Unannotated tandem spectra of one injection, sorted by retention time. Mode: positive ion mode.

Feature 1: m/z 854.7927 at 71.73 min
BEGIN PEAKS
413.2664 320
423.4827 213
441.3691 247
451.3925 285
469.3532 201
479.5331 504
507.5724 341
553.6477 227
567.5449 233
573.6046 191
581.6311 665
599.5879 603
691.7899 690
721.7469 210
735.8138 194
749.7068 241
777.7546 297
791.7839 174
819.7476 352
836.2218 436
837.0389 578
837.8251 999
END PEAKS

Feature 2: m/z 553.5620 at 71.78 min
BEGIN PEAKS
95.0868 999
123.1184 786
164.1032 454
175.1282 505
232.9423 565
233.2971 561
239.0631 515
246.7427 493
250.8659 513
306.7944 511
318.8966 570
366.8438 615
379.2442 531
469.3692 745
481.4273 561
496.9669 689
522.2469 578
END PEAKS

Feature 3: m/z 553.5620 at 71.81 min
BEGIN PEAKS
357.3110 40
409.2160 32
423.4831 48
481.5174 288
495.8422 41
497.5096 31
517.4269 33
535.6020 999
536.5873 202
544.7146 45
END PEAKS

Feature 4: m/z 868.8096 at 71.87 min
BEGIN PEAKS
184.0752 999
376.3507 34
END PEAKS

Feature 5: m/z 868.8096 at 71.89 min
BEGIN PEAKS
184.1518 417
413.3317 191
423.4726 477
427.3238 479
455.4384 422
465.4978 510
469.4517 213
595.5557 446
679.8337 304
693.7944 302
707.7725 280
749.7930 197
763.8337 276
791.7684 704
805.8325 437
808.8573 294
819.5785 353
821.6672 501
833.8376 254
835.5714 233
850.8447 815
851.8016 999
END PEAKS

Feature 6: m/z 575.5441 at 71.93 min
BEGIN PEAKS
128.1359 120
265.2432 68
277.3113 56
282.1271 67
294.3580 147
295.2038 48
305.2195 53
311.3394 70
313.3715 76
321.2127 61
323.1027 297
339.3329 176
449.5364 65
477.4822 47
503.5666 118
517.7468 84
525.6780 233
529.5536 67
533.7568 46
539.6000 114
557.6174 999
558.6519 214
END PEAKS

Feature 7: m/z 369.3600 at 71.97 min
BEGIN PEAKS
135.1117 564
147.0943 503
149.1333 367
161.1287 647
175.2052 347
189.2145 434
203.2589 628
215.2642 340
217.2266 314
219.2260 299
229.1849 401
233.2613 648
243.1912 999
245.3096 241
247.3084 244
257.2244 590
259.2462 577
281.0773 186
287.2760 581
313.3507 247
327.1783 297
351.2214 555
END PEAKS

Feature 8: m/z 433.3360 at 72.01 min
BEGIN PEAKS
85.1198 490
127.0592 768
127.8880 34
141.1236 772
149.0303 270
165.0544 33
209.0806 60
210.9842 74
275.1652 999
279.1584 56
289.1241 983
293.1991 344
307.2324 344
318.9872 121
320.9605 671
322.0648 62
322.9978 497
335.1587 51
377.1269 426
387.3481 34
415.3651 648
416.3270 301
END PEAKS

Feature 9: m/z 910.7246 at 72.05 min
BEGIN PEAKS
581.7122 177
600.7840 171
609.7410 155
625.7732 230
626.7131 315
627.6932 414
628.7520 466
629.6362 156
653.6062 176
657.5133 266
658.3416 474
659.2323 201
679.6776 237
785.0625 169
833.6652 198
847.2754 249
848.0582 424
863.7300 700
866.0444 245
878.1313 197
892.9564 999
893.8342 289
END PEAKS

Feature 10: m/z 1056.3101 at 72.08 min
BEGIN PEAKS
104.9111 197
116.0906 172
149.0460 842
167.0576 556
188.0959 184
205.2562 181
221.0867 546
225.0451 606
239.0971 562
272.1403 202
273.8917 187
281.0530 291
285.0136 638
286.0149 225
299.0637 999
300.0648 407
301.0605 387
341.0216 241
359.0330 342
611.4780 186
957.2636 250
988.2256 218
END PEAKS

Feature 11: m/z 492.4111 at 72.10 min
BEGIN PEAKS
95.0871 637
95.9566 348
96.9157 379
97.1032 410
109.1031 531
148.9113 436
149.0259 559
214.9179 356
227.8322 399
228.2349 999
230.2799 426
302.9931 365
328.8607 321
376.3323 393
432.2031 423
489.9443 457
END PEAKS

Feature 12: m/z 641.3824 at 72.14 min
BEGIN PEAKS
195.0119 999
283.3261 76
339.9720 93
347.0253 41
371.3582 35
389.4381 55
397.4471 41
436.0045 40
452.5088 92
469.4070 35
480.6607 48
508.5386 48
536.7000 46
539.7505 38
583.5062 63
585.4308 86
605.7083 77
612.4991 41
623.0011 134
623.6936 567
624.6425 299
632.5753 38
END PEAKS

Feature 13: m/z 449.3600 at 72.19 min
BEGIN PEAKS
99.0551 193
141.1059 786
142.1135 515
148.9983 58
150.1708 108
279.1415 50
288.3463 50
289.1951 281
290.2510 999
291.1684 788
307.2883 90
308.2468 293
309.2232 311
365.4045 50
389.2112 124
393.2141 67
405.3502 33
407.3878 40
413.3607 42
431.4753 572
432.4871 124
433.2403 45
END PEAKS

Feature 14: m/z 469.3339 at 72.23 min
BEGIN PEAKS
213.1642 68
239.0638 64
329.1614 789
331.3231 70
357.2376 51
379.2495 52
381.2765 62
397.4373 488
399.3578 67
409.3708 134
410.1240 50
413.0615 999
414.1942 280
433.4248 101
441.2823 78
451.3836 886
452.4556 457
END PEAKS

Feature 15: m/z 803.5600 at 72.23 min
BEGIN PEAKS
121.0295 340
123.1182 47
184.0751 999
185.0789 151
186.0760 56
195.0383 101
204.9925 43
227.0228 61
234.0891 48
239.0585 93
253.0417 124
255.0560 154
271.0518 221
373.2540 45
472.7093 55
513.1370 58
554.7900 46
773.5394 57
END PEAKS

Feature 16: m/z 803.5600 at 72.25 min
BEGIN PEAKS
182.2227 98
184.1019 148
195.0272 111
219.2254 790
220.1696 869
221.1769 230
473.4339 145
549.4320 208
551.3901 132
591.3386 117
674.6155 88
683.1039 97
709.4952 182
730.4590 249
746.8152 90
766.8866 93
768.1162 85
768.7266 97
773.7408 246
784.9001 334
785.8656 999
786.6056 522
END PEAKS

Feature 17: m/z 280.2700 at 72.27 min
BEGIN PEAKS
95.0866 59
97.1022 32
109.1023 58
114.0926 43
123.1181 51
128.1083 47
135.1181 37
137.1339 36
142.1241 38
149.1340 40
151.1497 41
156.1399 35
161.1341 37
163.1498 33
165.1655 51
170.1557 31
175.1499 29
179.1813 37
184.1714 32
245.2290 331
263.2396 567
280.2665 999
END PEAKS

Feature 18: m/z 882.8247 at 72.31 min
BEGIN PEAKS
255.2120 178
357.2270 185
423.3975 173
441.3653 550
469.4637 512
479.5738 673
507.5636 231
580.6488 321
581.6115 245
609.7462 161
691.6879 157
721.6262 347
735.7367 206
749.8995 431
763.8057 280
777.9386 151
805.7482 461
819.9047 182
823.8414 187
848.0632 349
864.9536 999
865.9475 651
END PEAKS

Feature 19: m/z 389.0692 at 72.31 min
BEGIN PEAKS
91.9931 337
95.0866 843
109.1014 485
119.0868 999
135.1195 395
149.1320 365
212.7571 414
340.7422 383
361.0310 334
380.8525 276
END PEAKS

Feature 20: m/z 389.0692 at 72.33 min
BEGIN PEAKS
120.8485 37
152.1817 30
241.1856 47
264.9810 34
286.2556 30
301.3635 58
329.2115 52
331.2791 58
333.2156 135
344.2588 95
345.1760 75
347.3314 43
348.2520 36
353.2682 61
355.0982 42
361.3853 36
368.2393 34
371.1689 999
372.2610 400
373.8404 63
END PEAKS

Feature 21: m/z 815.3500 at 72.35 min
BEGIN PEAKS
184.0190 999
185.0420 119
194.9725 416
536.2694 39
544.5296 32
550.7061 50
630.6274 32
699.6317 31
780.0200 76
787.1145 33
796.8339 329
797.7902 507
798.7610 67
799.8087 135
END PEAKS

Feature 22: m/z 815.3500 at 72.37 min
BEGIN PEAKS
184.0199 999
185.0723 89
194.9471 326
533.3109 52
547.6107 46
621.7993 30
755.8141 44
780.0016 42
796.8945 167
797.9148 384
798.7466 51
799.6820 111
END PEAKS

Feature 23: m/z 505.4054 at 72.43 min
BEGIN PEAKS
108.0458 999
161.9507 460
223.1276 367
224.8024 413
241.0530 428
267.9602 452
336.2599 379
345.0861 431
375.4436 466
435.8299 410
END PEAKS

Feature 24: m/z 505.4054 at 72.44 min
BEGIN PEAKS
135.1638 56
209.2488 54
211.2554 48
227.2553 104
253.1518 179
255.2940 52
357.2830 52
397.3416 45
403.6623 72
433.5013 190
446.8345 58
455.7374 72
459.5518 84
469.5014 85
470.4550 84
471.4891 48
475.4301 59
487.5586 833
488.4019 999
489.3289 83
491.9637 50
496.9445 74
END PEAKS

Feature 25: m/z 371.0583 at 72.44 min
BEGIN PEAKS
194.9639 186
203.1585 35
259.1226 53
294.9689 91
310.9718 112
328.9866 999
353.0894 165
355.0807 199
END PEAKS

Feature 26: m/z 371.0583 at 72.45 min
BEGIN PEAKS
147.0943 33
195.0136 205
203.1797 44
244.2521 33
259.1717 42
295.0203 99
311.0046 72
329.0463 999
353.0630 202
355.0955 150
END PEAKS

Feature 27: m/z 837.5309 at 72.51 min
BEGIN PEAKS
340.0028 141
445.5097 616
463.5133 999
563.5398 40
818.9841 35
819.9380 82
820.6617 113
END PEAKS

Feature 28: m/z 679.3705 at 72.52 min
BEGIN PEAKS
215.1950 71
221.1718 82
233.2775 194
281.2776 113
367.4511 69
423.4188 147
473.5131 144
492.6584 125
519.6147 80
532.6497 129
551.4346 79
593.0944 127
605.5514 77
619.4980 111
621.7238 145
623.5529 213
636.7624 109
637.8219 102
643.8115 87
646.6342 73
661.3951 999
662.6324 680
END PEAKS

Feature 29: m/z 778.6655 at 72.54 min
BEGIN PEAKS
507.5675 186
521.4713 90
535.6155 110
731.5533 52
743.0879 108
743.6968 999
744.3140 38
760.7242 137
761.7035 229
778.6631 44
END PEAKS

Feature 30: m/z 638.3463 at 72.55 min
BEGIN PEAKS
147.1181 84
148.1218 46
239.0489 44
337.0266 336
338.0298 180
393.0901 404
394.0937 300
469.1212 72
470.1244 103
525.1844 213
526.1884 609
581.2478 143
582.2517 999
END PEAKS

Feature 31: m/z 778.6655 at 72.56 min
BEGIN PEAKS
507.5326 103
521.5551 66
535.5464 46
731.6808 33
743.6798 999
760.7542 100
761.6987 181
END PEAKS

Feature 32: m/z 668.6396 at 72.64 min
BEGIN PEAKS
199.2263 79
283.2527 236
353.4034 113
369.4501 95
384.3720 79
409.3755 76
417.0179 91
451.4995 227
479.3498 366
500.7298 99
507.5969 153
535.8089 84
608.6472 111
610.6071 139
612.7609 94
613.4538 83
622.3231 201
623.4486 879
633.7560 123
639.4965 94
650.6973 999
651.6195 762
END PEAKS

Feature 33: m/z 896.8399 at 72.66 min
BEGIN PEAKS
451.3214 99
479.5259 162
493.5509 63
507.7347 139
535.6785 119
551.5072 181
578.5681 71
597.6969 210
599.3367 519
600.4118 152
601.7327 146
623.6343 143
672.1943 96
693.6853 57
721.9518 148
730.7795 59
805.3269 94
835.0833 57
838.0784 69
861.4573 63
878.9596 635
879.8429 999
END PEAKS

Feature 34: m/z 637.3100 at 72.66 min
BEGIN PEAKS
393.0904 59
525.1852 181
581.2489 999
637.3113 371
END PEAKS

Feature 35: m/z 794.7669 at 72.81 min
BEGIN PEAKS
95.0866 100
97.1014 79
109.1021 77
121.1023 111
123.1182 88
184.0751 999
264.2697 113
285.2468 72
363.8159 59
391.6824 63
425.0687 85
495.4416 77
508.3009 64
520.4385 78
521.4601 300
522.4633 160
523.4727 394
524.6120 58
549.4904 328
550.5048 65
551.5028 75
653.5509 70
END PEAKS

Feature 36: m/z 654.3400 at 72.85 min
BEGIN PEAKS
131.9417 682
140.1226 687
193.8477 710
195.0379 763
243.8715 675
244.7551 664
311.2984 999
322.1098 699
375.3097 743
447.3596 875
488.3882 846
END PEAKS

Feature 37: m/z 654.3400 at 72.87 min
BEGIN PEAKS
479.5779 64
598.3216 45
635.6505 51
637.2836 999
END PEAKS

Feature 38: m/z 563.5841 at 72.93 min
BEGIN PEAKS
237.2933 30
293.2019 38
473.5232 35
489.5626 266
491.5821 40
509.6189 999
545.6042 37
END PEAKS

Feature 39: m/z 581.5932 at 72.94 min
BEGIN PEAKS
133.1025 37
147.1184 251
161.1343 43
197.0623 48
227.0493 39
239.0493 191
295.1121 61
337.0271 999
393.0904 907
411.1061 33
413.0601 47
469.1235 352
525.1850 855
END PEAKS

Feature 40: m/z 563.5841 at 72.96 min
BEGIN PEAKS
237.2195 39
293.2788 59
473.5677 34
489.5537 255
491.5619 37
507.4871 31
509.5872 999
545.5701 68
563.5803 218
END PEAKS

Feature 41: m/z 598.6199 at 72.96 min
BEGIN PEAKS
110.0996 449
193.9252 499
215.0663 604
231.7974 558
249.8130 474
304.1358 526
352.3406 544
380.8655 550
382.4103 539
457.8303 491
490.0883 530
580.5854 999
END PEAKS

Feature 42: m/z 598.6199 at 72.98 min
BEGIN PEAKS
179.2195 49
204.1666 60
253.2974 51
318.1779 56
323.2952 51
457.2288 62
468.4616 130
486.8778 63
523.4874 69
535.3856 61
540.7226 174
542.4036 220
543.4333 104
548.5142 92
549.5211 66
553.5812 141
562.2405 65
563.7397 61
575.0275 116
580.5494 885
581.5936 999
582.5305 196
END PEAKS

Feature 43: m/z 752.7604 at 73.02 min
BEGIN PEAKS
255.2773 53
283.3398 142
297.3243 91
311.3553 265
339.3422 274
381.4302 52
392.4155 79
395.4004 105
423.5062 183
437.5322 111
465.5601 100
479.5085 530
481.5272 62
493.5650 187
496.7767 46
507.5690 425
521.6930 96
535.6234 154
611.5718 137
716.8663 41
734.8918 999
735.9156 176
END PEAKS

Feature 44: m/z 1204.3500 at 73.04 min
BEGIN PEAKS
267.1151 108
281.0929 460
282.1307 216
324.8748 75
327.0370 118
341.0576 330
342.1237 229
343.1742 94
355.0691 696
356.1498 331
357.0844 274
416.0799 85
429.1315 999
430.1571 498
431.1659 427
503.2263 254
504.2527 432
505.1684 161
949.6434 79
951.5225 110
1186.1267 98
1187.2700 223
END PEAKS

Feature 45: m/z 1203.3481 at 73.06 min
BEGIN PEAKS
265.0248 74
281.1107 358
325.1016 147
326.0766 69
341.0740 369
342.0532 234
355.0852 499
356.0865 408
369.2384 62
415.0730 128
429.1953 999
430.2013 578
503.2120 359
504.1955 410
947.8131 155
949.0496 91
1115.2214 65
1156.9087 78
1172.9646 259
1174.0068 84
1185.2297 221
1186.0980 206
END PEAKS

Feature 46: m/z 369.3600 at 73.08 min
BEGIN PEAKS
95.1227 176
135.1339 527
147.0552 480
149.1333 367
161.1293 779
175.2262 364
179.1854 197
189.1202 422
203.1514 569
215.2629 408
217.2046 246
219.1945 303
229.2865 353
233.2346 637
243.2575 999
247.2175 221
257.2342 825
273.2752 498
287.3156 795
313.3534 251
327.1044 185
351.2559 260
END PEAKS

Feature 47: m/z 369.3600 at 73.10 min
BEGIN PEAKS
135.0812 503
147.1020 494
149.1627 283
161.1501 594
175.1699 286
189.1786 344
203.1945 422
205.2134 241
215.2356 429
217.1852 215
219.2305 283
229.2234 328
233.2462 647
243.2191 999
247.2885 233
257.2447 569
259.2594 564
273.2802 399
285.2555 229
287.2919 575
313.2226 278
369.3639 186
END PEAKS

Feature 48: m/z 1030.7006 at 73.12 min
BEGIN PEAKS
537.7284 34
557.4576 40
711.5134 59
821.3633 64
833.6261 45
851.6968 94
863.5706 190
881.5685 76
882.4373 41
884.2428 63
935.6213 999
941.4430 34
953.7201 246
965.6660 408
966.9266 44
994.9283 106
995.7123 533
1000.8167 142
1003.9775 55
1012.1779 88
1013.0636 163
1013.7657 158
END PEAKS

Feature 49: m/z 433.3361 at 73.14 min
BEGIN PEAKS
94.0523 32
95.0867 41
97.1025 42
98.9853 793
109.1024 48
147.1180 102
149.0249 999
154.1616 34
167.0358 45
208.9554 150
209.9639 46
210.9534 110
242.8344 33
245.0002 221
297.1184 41
321.0317 76
373.3028 43
377.0941 142
420.9584 63
END PEAKS

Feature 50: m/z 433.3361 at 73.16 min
BEGIN PEAKS
127.0949 582
141.1241 641
149.0692 234
167.1003 31
210.9962 35
275.1071 999
275.7305 37
279.2280 62
289.1643 781
293.2535 365
307.2662 230
319.0182 81
320.9949 309
322.9660 306
351.3913 35
373.2626 61
377.0947 192
389.7693 31
414.3714 30
415.4554 292
416.3657 98
END PEAKS

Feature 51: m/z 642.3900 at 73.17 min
BEGIN PEAKS
92.1012 889
147.1030 873
190.9953 859
240.1329 844
240.1737 913
249.3159 948
274.2682 845
287.3278 987
392.3772 898
532.5327 945
540.4078 999
573.5926 910
END PEAKS

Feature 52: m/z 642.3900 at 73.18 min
BEGIN PEAKS
195.0994 803
196.1249 145
213.1565 138
228.2457 110
340.1918 111
389.2722 116
397.4449 113
466.6823 144
479.6726 148
480.7247 436
494.5453 121
495.6765 185
509.5419 124
558.7321 189
584.6130 169
586.5092 138
591.6708 206
592.5750 118
607.7093 144
623.7457 574
624.7559 948
625.5645 999
END PEAKS

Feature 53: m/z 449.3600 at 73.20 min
BEGIN PEAKS
85.0448 311
141.0598 872
142.1054 876
143.1855 140
149.0734 82
150.0555 63
288.9775 299
290.1289 949
291.2145 999
295.3207 53
307.3629 156
308.3179 187
309.2687 433
349.3203 60
351.4143 65
377.3383 81
389.3325 139
390.1892 72
393.1756 270
431.4634 560
432.4830 127
433.2608 60
END PEAKS

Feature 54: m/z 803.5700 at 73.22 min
BEGIN PEAKS
184.2249 77
203.2294 90
204.2507 76
219.2355 999
220.2251 720
221.0668 245
506.3589 70
546.5603 72
548.6960 74
549.5023 163
551.1081 152
709.3269 85
729.6139 145
730.6681 115
743.7256 74
750.6815 78
768.1509 74
768.8969 101
773.6724 228
784.9216 397
785.8525 576
786.6703 668
END PEAKS

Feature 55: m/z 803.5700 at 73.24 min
BEGIN PEAKS
219.0990 999
220.1814 909
221.1679 266
547.6472 89
549.3975 241
550.4681 179
551.3229 143
586.7325 85
591.2083 85
699.5309 88
709.4290 192
729.7717 121
730.6244 171
743.7677 81
750.5752 87
767.0490 153
768.4962 157
769.1188 84
773.6843 96
784.8674 393
785.8707 819
786.6372 802
END PEAKS

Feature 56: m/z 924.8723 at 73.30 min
BEGIN PEAKS
310.3514 65
479.7168 117
497.4198 69
507.7847 90
541.6842 73
549.6283 82
577.8085 292
579.6891 276
623.8896 97
625.5693 240
627.7927 76
651.6289 168
653.7272 63
701.4673 84
721.9290 94
764.0220 70
865.3234 117
869.3593 94
889.1683 86
890.0593 84
907.1808 626
907.9777 999
END PEAKS

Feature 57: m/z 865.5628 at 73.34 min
BEGIN PEAKS
340.0527 130
490.7501 68
491.5518 999
847.0115 34
847.9587 103
848.6422 65
END PEAKS

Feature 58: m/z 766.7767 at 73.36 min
BEGIN PEAKS
269.2782 140
311.3423 141
325.3623 233
339.3606 76
381.4164 163
395.4610 138
409.4389 105
423.4933 261
451.4747 364
493.5503 250
495.5351 300
509.5507 65
521.6099 372
523.5441 185
535.6448 353
549.7164 86
611.5808 116
625.5822 328
711.5533 64
748.8557 999
749.7279 585
750.5449 69
END PEAKS

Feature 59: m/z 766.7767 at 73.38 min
BEGIN PEAKS
269.2651 187
297.2412 371
325.3771 282
353.3785 294
381.4684 161
395.4035 85
423.4520 207
451.4445 510
465.4943 220
479.5663 513
493.5262 372
495.5302 278
507.4957 730
509.6054 81
521.6555 248
523.5345 109
535.5553 458
549.6218 118
611.3240 79
625.6638 172
748.7605 999
749.6605 504
END PEAKS

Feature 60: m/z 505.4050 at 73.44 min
BEGIN PEAKS
108.0457 999
122.8330 610
137.8977 515
143.1093 550
167.8974 419
167.9047 411
197.9059 482
270.9695 512
315.3453 519
458.4896 530
END PEAKS

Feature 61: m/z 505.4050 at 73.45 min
BEGIN PEAKS
227.2336 67
249.2247 58
252.9901 118
280.2504 38
281.2367 49
319.3567 37
351.1405 34
361.4125 68
415.3686 35
417.3479 73
427.4595 51
433.4860 53
435.4594 52
453.3311 48
464.0145 44
469.4775 32
473.4709 64
477.3794 68
478.3809 92
487.5555 999
488.3505 673
490.2445 32
END PEAKS

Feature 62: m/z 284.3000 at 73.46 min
BEGIN PEAKS
88.0874 32
150.1578 39
158.2043 161
164.1327 37
171.2073 39
172.2232 36
184.1376 32
186.1543 46
193.1559 33
226.2299 44
228.2383 33
247.2636 92
248.2960 329
249.2315 558
256.2610 135
266.2360 543
267.2783 999
END PEAKS

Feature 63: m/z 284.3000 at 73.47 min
BEGIN PEAKS
101.9695 35
128.1392 31
142.1273 48
154.1806 35
170.1200 32
185.1213 36
192.2344 33
213.2388 38
224.1518 32
227.2354 62
242.1891 58
247.2898 105
249.2538 471
256.2625 167
266.2742 671
267.2253 999
267.8474 72
END PEAKS

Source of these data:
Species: Mus musculus
Instrument: LTQ Orbitrap Velos
Preparation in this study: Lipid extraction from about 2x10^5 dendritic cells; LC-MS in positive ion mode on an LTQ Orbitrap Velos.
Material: dendritic cells
Method: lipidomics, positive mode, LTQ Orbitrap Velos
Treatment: untreated
Time: 0 h
Title: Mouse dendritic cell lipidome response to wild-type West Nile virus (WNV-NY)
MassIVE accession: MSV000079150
